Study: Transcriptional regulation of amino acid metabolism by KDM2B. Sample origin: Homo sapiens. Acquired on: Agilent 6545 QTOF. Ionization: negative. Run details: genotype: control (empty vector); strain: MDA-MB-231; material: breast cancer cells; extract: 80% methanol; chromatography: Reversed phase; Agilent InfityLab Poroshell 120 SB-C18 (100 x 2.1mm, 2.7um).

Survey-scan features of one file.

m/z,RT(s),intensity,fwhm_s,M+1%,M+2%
274.1123,540,2.0e5,4,-,-
191.0340,540,4.2e4,4,-,-
662.3331,541,5.5e4,5,61,-
642.7848,541,3.8e5,5,63,-
227.0922,542,1.2e5,3,15,-
479.1970,542,9.5e4,4,31,-
287.1136,544,4.5e4,7,-,-
379.0972,544,1.7e5,5,19,-
630.1372,544,1.0e5,4,27,14
534.2929,544,6.2e4,4,30,-
372.1563,544,5.4e4,12,-,-
315.1447,545,8.5e4,16,18,-
245.1031,545,5.8e4,25,-,-
313.0317,545,3.6e4,68,-,-
697.3443,546,1.7e5,4,66,-
526.7216,546,3.6e4,4,65,-
712.3108,547,1.7e5,4,75,-
573.1171,547,1.8e5,4,26,14
616.2419,547,8.9e4,6,62,-
342.2395,549,1.8e5,4,20,-
560.2335,549,3.1e5,5,52,-
231.0869,550,1.1e5,5,-,-
173.0447,550,8.0e4,3,-,-
478.2433,550,6.0e4,4,24,-
1078.0462,550,1.5e5,4,102,-
293.0065,550,6.2e4,142,-,-
710.3203,552,4.7e4,4,38,-
289.1291,552,5.7e4,5,-,-
934.8166,552,5.1e4,5,11,-
191.0341,552,4.9e4,11,-,-
176.9972,553,1.3e5,111,-,-
349.1773,553,4.4e4,5,15,-
935.1500,553,4.2e4,3,-,-
934.1472,553,3.9e4,4,198,-
247.0006,553,2.0e5,82,-,-
513.1558,553,1.5e5,6,29,-
212.0534,553,4.6e4,4,-,-
100.0753,554,1.1e5,5,-,-
171.1019,554,4.0e4,16,-,-
192.0481,555,5.8e4,5,-,-
313.0119,555,3.9e4,10,-,-
173.0810,556,1.6e5,8,-,-
256.1551,556,6.2e4,6,-,-
795.3177,556,5.4e4,5,78,-
779.4332,556,7.7e4,5,52,12
601.2992,556,6.7e4,4,34,-
379.5879,557,1.1e5,5,-,-
781.1610,557,4.2e4,5,41,16
345.0384,557,3.9e4,80,-,-
142.9897,558,3.8e4,3,-,-
259.1184,558,5.0e4,30,-,-
307.0411,559,3.2e5,94,-,-
179.0342,559,4.4e4,16,-,-
351.0085,560,8.2e4,36,10,-
144.9908,561,9.7e4,36,-,-
276.9918,562,2.9e5,142,-,-
513.1557,563,1.9e5,7,30,5
206.0326,563,4.2e4,106,-,-
258.1711,564,7.0e4,5,-,-
419.0894,564,6.8e4,8,25,-
345.0857,564,6.7e4,4,-,-
273.1250,564,6.6e4,4,-,-
703.2108,564,4.7e4,5,-,-
754.8537,564,4.0e4,5,92,-
659.2236,564,3.9e4,3,29,-
364.1883,564,3.7e5,5,17,3
286.9960,564,9.3e4,114,-,-
243.1234,564,7.9e4,10,-,-
283.0212,564,5.2e4,3,-,-
447.2617,564,4.9e4,4,27,-
479.1598,565,1.1e5,5,25,-
521.2610,565,8.2e4,4,27,-
297.1348,565,5.5e4,2,-,-
255.0262,566,1.3e5,120,-,-
493.2673,566,4.8e4,4,32,-
244.1551,566,4.5e4,4,-,-
356.2551,566,4.2e4,4,24,-
321.0569,567,6.4e4,5,-,-
206.9881,568,7.1e4,102,-,-
1051.5290,568,1.7e5,4,128,-
315.1446,568,7.6e4,6,19,-
406.1983,568,5.7e4,4,26,-
186.9978,568,5.3e4,82,-,-
200.1284,569,1.7e5,6,-,-
609.2604,569,3.6e5,4,64,-
228.9898,571,1.4e5,103,-,-
143.0701,571,3.9e4,18,-,-
283.0212,572,5.8e4,5,10,-
596.2684,572,3.8e4,4,62,-
343.0893,572,3.6e5,5,15,37
375.1000,572,1.5e5,5,25,-
209.0034,572,1.5e5,107,-,-
269.0054,572,6.0e4,170,-,-
189.0179,572,4.6e4,20,-,-
373.0841,573,2.2e5,5,22,-
387.0783,573,1.3e5,5,23,42
659.2236,573,8.3e4,4,41,-
703.2108,573,7.1e4,3,28,14
435.0543,573,3.9e4,6,28,-
273.1250,573,6.9e4,4,-,-
